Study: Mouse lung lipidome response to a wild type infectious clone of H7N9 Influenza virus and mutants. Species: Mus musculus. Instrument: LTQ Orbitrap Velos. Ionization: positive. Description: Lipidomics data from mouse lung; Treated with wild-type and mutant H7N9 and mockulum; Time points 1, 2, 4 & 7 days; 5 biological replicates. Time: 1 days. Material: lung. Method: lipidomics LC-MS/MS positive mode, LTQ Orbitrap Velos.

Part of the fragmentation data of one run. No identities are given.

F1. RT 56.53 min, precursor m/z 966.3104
267.1006 6
281.1415 7
341.0948 20
355.0758 59
371.0718 15
383.8763 5
429.1069 100
429.8782 4
445.2516 17
503.2081 13
519.3019 5
577.1431 4
593.0023 4
651.2538 10
888.2094 5
889.2645 35
903.3967 19
947.9694 5

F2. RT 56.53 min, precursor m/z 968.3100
341.0836 13
355.0914 63
356.0856 34
357.1690 69
371.2199 16
372.3628 13
373.1061 18
415.1905 12
429.2184 81
430.2151 53
431.1836 100
503.1937 23
504.1938 15
505.1088 31
890.8070 19
891.4390 52
905.3871 48
949.8162 13

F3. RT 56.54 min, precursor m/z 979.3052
349.2445 19
417.3002 21
499.6862 23
597.7008 21
618.5431 29
635.5797 25
639.3491 17
649.4604 19
685.2129 17
712.6357 29
722.4763 32
756.0895 33
799.8260 29
807.8029 20
878.0054 19
920.8142 19
935.8453 31
961.8844 100

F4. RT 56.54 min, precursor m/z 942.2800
281.1163 29
282.0996 14
326.0340 20
356.1055 21
357.1642 27
358.2175 20
359.1411 13
372.3234 13
430.1672 46
431.2001 33
432.2121 32
433.2189 18
655.3001 24
796.7810 23
892.1893 20
893.3654 95
907.2537 100
924.6819 36

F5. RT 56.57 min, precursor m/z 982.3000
281.0782 49
341.0607 42
356.0767 56
400.3196 89
505.2263 61
506.3868 49
525.2395 40
741.6520 46
752.7142 45
774.6268 77
781.6559 55
795.8097 70
834.8059 53
835.7900 92
841.9773 59
921.9209 55
963.9725 68
964.9329 100

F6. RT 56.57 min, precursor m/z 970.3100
281.1215 19
282.9902 25
355.1279 40
356.0538 25
357.0879 68
359.1703 24
429.1454 41
430.1902 47
431.1961 100
432.1245 38
433.1561 33
448.1434 35
449.1724 25
653.0009 30
892.1505 31
893.2930 60
907.2906 59
952.8455 30

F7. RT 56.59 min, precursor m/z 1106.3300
281.0580 22
282.1011 21
283.1604 22
356.0679 63
357.0422 33
358.3769 29
359.0416 32
373.2094 25
429.3069 23
430.1326 18
431.1247 31
433.2872 19
447.2469 30
505.2022 20
506.3073 34
507.2425 25
1043.1986 100
1088.1359 23

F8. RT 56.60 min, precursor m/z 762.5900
183.9865 100
185.0051 23
185.9706 8
663.4464 10
719.5353 3
762.5956 5

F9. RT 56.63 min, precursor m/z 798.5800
183.9957 27
184.9959 5
414.3097 2
655.6508 8
656.6794 22
657.6415 100
675.6284 4
738.5977 8
739.5790 8
755.5801 43

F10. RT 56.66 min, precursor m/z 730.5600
338.3244 2
339.2990 6
340.3382 6
341.3965 4
364.2976 8
365.3297 14
366.3331 10
367.3716 3
390.3280 16
391.3403 27
392.3409 25
393.3330 13
394.3433 7
589.6396 100
590.5452 2
712.6704 16

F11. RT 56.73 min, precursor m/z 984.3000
358.1091 31
482.3726 19
495.7393 19
504.1742 26
570.4211 38
591.5519 32
706.5690 22
710.4045 27
787.6425 19
821.3971 20
877.1564 27
878.0961 27
896.1282 25
924.8260 32
925.7766 29
940.9742 24
965.7654 23
967.0739 100

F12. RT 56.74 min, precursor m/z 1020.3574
624.9772 23
667.6174 29
701.1346 27
747.7675 34
763.4783 24
780.8734 28
802.8079 34
858.6387 51
888.7367 23
897.8413 33
939.3085 28
957.0232 24
958.7285 32
962.7166 34
974.0786 39
985.1783 56
1001.9956 100
1003.2981 79

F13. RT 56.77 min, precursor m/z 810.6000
183.9800 100
625.5504 5
626.5404 6
627.5292 3
749.5571 3
750.5276 39
751.5404 15
752.5688 9
761.2002 7

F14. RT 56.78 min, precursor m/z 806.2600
163.0595 3
184.0721 21
223.0627 2
237.0778 100
238.0784 26
239.0743 26
311.0964 6
312.0975 3
313.0940 3

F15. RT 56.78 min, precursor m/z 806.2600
237.0112 14
238.0250 5
239.0283 5
535.2567 2
756.4563 11
757.2301 100
757.8815 4

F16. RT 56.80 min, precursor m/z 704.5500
184.0425 5
339.3172 4
340.3200 7
341.3069 4
364.3123 17
365.2919 25
366.2786 15
390.3277 3
391.2942 4
392.3205 4
563.6078 100
564.5670 3
686.6172 10

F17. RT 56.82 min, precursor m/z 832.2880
146.9807 40
184.0718 100
206.8635 4
208.1387 4
210.8038 4
237.0772 26
285.0052 5
313.0958 4
313.7986 4
326.8208 4
341.3036 8
355.0678 8
414.0022 4
489.2330 5
627.5333 13
648.5668 7
649.5115 81
731.9305 4

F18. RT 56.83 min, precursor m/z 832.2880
184.0711 4
236.9869 2
355.1485 4
647.6542 10
649.5908 18
755.2810 21
772.5953 12
773.6177 100
774.6957 2
813.8461 6
814.7028 2

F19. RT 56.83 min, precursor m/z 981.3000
207.9372 35
237.9876 22
256.1755 29
282.0861 23
353.0063 25
370.1877 100
371.0137 64
454.5275 41
502.4797 29
504.1975 35
551.3036 52
605.2826 31
808.6060 41
884.0157 50
899.9144 87
920.8796 65
922.5897 25
963.7313 60

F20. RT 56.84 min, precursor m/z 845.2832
184.0744 13
535.2207 3
604.6154 3
659.6544 3
660.6371 8
661.6275 6
662.5546 5
703.6350 13
704.7333 23
771.7019 3
784.9756 11
785.6907 100
786.6047 54
789.5433 3
801.5863 17
802.5491 18
826.9094 14
827.7927 10

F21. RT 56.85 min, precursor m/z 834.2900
184.0316 6
355.1234 2
371.1365 2
649.6166 4
651.6466 18
757.3608 4
774.6301 13
775.5928 100
776.3184 5

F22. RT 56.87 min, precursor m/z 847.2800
184.0705 24
545.4817 3
661.5963 3
662.7039 11
663.6985 7
664.7184 6
692.7251 3
705.6989 15
706.7295 100
707.7366 3
787.6077 46
788.6586 29
801.7596 4
803.0679 4
828.8236 7
829.7944 6
830.8450 2

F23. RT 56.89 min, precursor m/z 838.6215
184.0387 100
185.0082 8
652.6448 3
653.6631 45
654.7060 2
756.6387 5
778.6667 14
779.6613 7
780.7510 2
791.6289 3

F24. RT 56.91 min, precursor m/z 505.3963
123.0789 10
223.1370 7
281.0495 13
282.0096 8
283.1059 20
406.4427 10
417.1272 21
435.7535 10
442.3610 7
445.3882 11
447.4419 21
459.4071 9
460.3658 34
486.8202 16
487.4500 100
488.4732 28
489.2165 9
496.9147 11

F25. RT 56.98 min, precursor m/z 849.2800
184.0038 100
185.0084 14
571.5903 11
664.6807 13
706.6372 8
707.7407 22
708.7556 42
767.7877 34
772.4069 10
785.8600 13
786.6753 10
788.5917 23
789.6460 64
790.6495 39
813.7297 9
830.9729 17
831.7654 26
832.5684 10

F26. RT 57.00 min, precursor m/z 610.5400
149.0439 8
221.0829 20
239.0932 10
266.9980 2
281.0496 12
283.2614 8
285.0076 16
299.0598 16
313.2719 9
337.2714 9
355.0676 100
400.9815 7
415.0348 11
418.9911 4
489.0579 2
575.4991 5

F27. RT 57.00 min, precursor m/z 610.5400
221.0409 5
263.1693 6
281.0155 5
283.3136 5
313.2887 68
331.2849 3
337.2733 32
355.0594 100
356.0441 16
371.1134 5
575.5603 74
576.5047 2
577.2089 5
592.6308 5
593.5457 27

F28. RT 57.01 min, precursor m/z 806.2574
146.9808 32
163.0590 4
184.0720 60
185.0754 3
223.0625 2
237.0777 100
238.0782 50
239.0743 76
240.0758 13
241.0702 5
311.0959 5
312.0954 4
313.0938 5
603.5308 13
624.5612 4
625.5115 30
749.5035 6

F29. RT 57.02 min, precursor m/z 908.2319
104.1065 5
149.0440 28
167.0544 7
184.0730 6
221.0821 5
223.0621 29
225.0415 40
266.9974 20
268.9770 6
281.0497 51
285.0080 100
299.0601 69
305.9794 10
324.9845 7
341.0161 39
344.9748 6
355.0677 74
359.0267 60

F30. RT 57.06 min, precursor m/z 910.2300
149.0438 19
184.0719 11
223.0620 22
225.0422 23
281.0500 19
285.0081 45
286.0087 9
287.0039 15
299.0605 37
341.0165 24
342.0189 10
343.0131 11
355.0677 100
356.0688 51
357.0648 54
359.0270 36
360.0261 16
361.0268 15

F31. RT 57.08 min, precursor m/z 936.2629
267.0381 24
283.2696 36
297.2710 28
311.1447 19
341.0569 32
355.0905 95
361.2610 31
371.1129 87
429.0735 37
445.1497 100
492.3971 19
519.2017 29
651.3521 20
875.7418 24
876.5828 32
877.7050 28
917.6831 97
918.7244 73

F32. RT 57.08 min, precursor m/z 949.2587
352.3062 25
567.5856 24
591.7075 42
641.4102 26
667.6313 23
765.4351 22
768.1567 27
776.7744 26
790.1086 31
791.7827 23
808.1898 29
817.4503 32
861.7521 26
885.8502 67
889.6783 91
921.5245 22
930.7656 61
931.8497 100

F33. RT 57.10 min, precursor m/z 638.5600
311.3030 2
337.2892 7
338.3027 16
339.3038 20
340.3008 16
341.3294 12
582.3416 3
601.7416 2
602.6490 3
603.6245 95
620.6473 6
621.6060 100

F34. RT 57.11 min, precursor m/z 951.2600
311.3851 26
508.1378 26
539.6353 31
550.4561 29
619.5109 84
703.6212 54
744.2068 70
778.8494 25
779.4684 61
821.5156 69
832.6746 43
871.9780 43
892.8702 51
897.0754 40
908.1716 44
924.6537 29
932.8217 100
933.7816 84

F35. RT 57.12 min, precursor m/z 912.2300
149.0442 20
223.0633 19
225.0544 14
281.0482 23
283.0416 14
285.0078 51
286.0089 30
287.0043 50
299.0585 35
301.0561 24
343.0178 20
355.0668 72
356.0682 61
357.0659 100
358.0652 28
359.0304 42
361.0235 39
362.0222 14

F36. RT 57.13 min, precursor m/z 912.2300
281.0447 61
282.0907 43
283.1145 57
341.1084 34
342.9977 54
355.1622 56
357.0953 79
371.0793 77
372.1658 64
373.1890 100
374.2222 38
431.2266 65
445.2175 50
446.1855 44
447.1608 100
448.1467 49
449.2274 54
523.2179 43

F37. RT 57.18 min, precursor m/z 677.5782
313.2494 23
314.2738 28
364.2751 100
365.2777 91
379.3367 5
380.2697 7
381.3198 8
382.3732 12
405.3288 8
406.3167 10
483.4326 7
572.5278 19
600.5463 9
621.5674 9
632.6921 6
642.6174 6
659.5743 50
660.6156 72

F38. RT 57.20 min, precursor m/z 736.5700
124.9991 2
184.0721 100
185.0758 24
186.0766 10

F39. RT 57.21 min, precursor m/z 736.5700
184.0070 100
184.9893 30
186.0088 12

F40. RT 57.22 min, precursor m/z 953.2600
223.1289 21
431.1790 69
592.3798 23
601.6149 37
624.3224 21
665.8005 25
807.9144 38
818.5988 23
832.6660 29
860.1443 33
875.2426 34
890.1311 42
895.6908 29
902.9009 33
907.5892 34
909.3146 22
934.9644 46
935.8027 100

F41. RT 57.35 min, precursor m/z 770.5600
183.9984 15
628.7808 9
629.5975 100
630.2394 3
710.5685 7
711.5410 11
726.5823 13
727.5540 7

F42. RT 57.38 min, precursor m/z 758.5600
184.0353 100
281.0396 4
429.0700 3
503.1465 4
573.5955 2
574.5577 8
575.5344 3
596.6593 12
617.6310 26
633.6021 2
659.6566 4
660.6259 4
697.6279 7
698.5530 63
699.5273 39
740.6935 3

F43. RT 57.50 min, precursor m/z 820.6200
184.0219 96
552.3842 3
580.5291 3
635.7553 7
677.5822 4
678.6558 50
679.6324 100
696.6218 5
697.6915 3
757.7357 2
759.5768 6
760.6112 79
761.6073 39
775.8593 7
776.6041 57
777.5900 28
801.7830 3
802.7284 6

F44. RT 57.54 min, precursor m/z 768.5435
183.9907 2
627.5525 100
628.5243 3
708.5844 4
709.5594 34
725.5223 31

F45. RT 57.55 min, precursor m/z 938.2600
281.0251 66
328.1176 49
340.9758 50
355.0435 45
356.0971 73
357.1231 51
371.2395 86
373.1338 52
430.0506 34
431.1850 51
445.0508 58
505.3171 39
849.0797 34
877.7605 35
878.5470 48
888.8143 46
920.1089 49
920.8221 100

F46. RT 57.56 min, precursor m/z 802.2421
184.0306 100
185.0453 14
385.3588 4
414.3855 4
418.3075 17
660.6481 20
661.7095 14
677.6538 29
678.6530 26
679.7069 9
703.6521 6
704.6748 4
742.6810 6
757.6473 10
758.5963 86
759.6117 82
783.6948 9
784.6378 13

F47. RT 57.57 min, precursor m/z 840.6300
184.0313 100
185.0030 18
186.0032 4
655.6091 5
780.6588 3
781.6936 4

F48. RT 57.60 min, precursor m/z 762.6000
184.0109 100
185.0121 16
186.0032 6
621.5540 4
663.4867 10
744.6716 3

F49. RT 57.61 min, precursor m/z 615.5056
283.0555 11
307.3722 9
356.0830 10
357.1478 27
358.0807 36
359.2485 66
360.0595 21
552.4236 14
555.6527 14
557.4944 21
570.7123 10
580.4844 10
583.4758 9
596.7955 39
597.6580 100
598.5883 42
606.9511 12
607.5885 11

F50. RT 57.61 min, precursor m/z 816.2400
124.9990 4
184.0721 100
185.0758 21
186.0765 15

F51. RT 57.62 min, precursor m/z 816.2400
183.9944 100
184.9950 21
185.9644 13
186.9504 3
629.6161 3
630.5825 23
631.5627 15
633.5386 3
674.5430 10
675.5768 14
693.5870 4
756.5918 6
757.5665 64
758.5439 3
772.4830 8
773.5403 21
797.7380 18
798.7081 9

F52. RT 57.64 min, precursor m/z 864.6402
184.0053 100
679.6774 13
782.6914 16
783.6464 3
801.8184 3
804.6259 4
805.6068 4
815.4170 3
846.9728 5

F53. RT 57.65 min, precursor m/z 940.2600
341.2089 12
357.1732 14
373.3560 13
493.3784 10
683.6692 11
742.7169 10
782.7421 21
821.8904 11
834.6704 11
877.8058 17
878.7395 12
879.7633 12
881.6642 16
895.0060 10
896.8639 11
921.8448 33
922.8314 100
923.8311 10

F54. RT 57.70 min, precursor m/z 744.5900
183.9810 100
504.3521 8
603.5820 66
684.5547 13
685.5614 10

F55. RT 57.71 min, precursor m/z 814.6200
184.0562 100
185.0712 24
186.0460 12
629.6282 25
673.6986 4
771.6038 4
795.7482 5
796.8119 11

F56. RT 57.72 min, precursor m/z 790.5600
164.0073 7
184.0721 100
185.0757 10
186.0766 5
627.5276 3
649.5117 14
747.4875 5

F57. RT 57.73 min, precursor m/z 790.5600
184.0182 52
184.9982 8
186.0090 3
385.2902 11
406.3085 33
506.2656 3
605.6078 100
606.4955 2
648.6675 2
649.5745 40
666.6660 2
667.5710 4
731.5809 6
745.7043 3
746.6237 8
747.5481 36
772.6661 10
773.7208 3

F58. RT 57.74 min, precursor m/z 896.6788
91.9976 6
98.0296 6
107.0842 7
109.1016 7
120.9663 8
184.0719 100
207.9968 15
214.8224 6
260.2690 6
305.9743 11
314.1484 39
373.0841 7
377.2585 7
451.0448 7
628.7081 7
629.5460 6
643.2059 6
729.6910 6

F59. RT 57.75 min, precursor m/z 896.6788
314.2130 7
577.6403 10
649.5887 8
689.8214 11
702.5524 28
709.7139 8
711.6814 100
756.0552 8
756.7007 14
798.7657 8
809.5219 18
833.9565 7
836.6588 32
837.6873 39
838.8320 39
860.5574 9
878.6996 74
879.7943 12

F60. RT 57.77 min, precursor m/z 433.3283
85.0902 32
127.0234 57
141.0277 66
148.9323 19
208.9112 4
210.8490 7
275.0504 100
289.0886 99
293.1425 26
307.2173 23
318.9889 6
320.8798 49
321.8892 6
322.8611 38
391.1645 4
415.4039 23
416.3023 7
423.7084 5
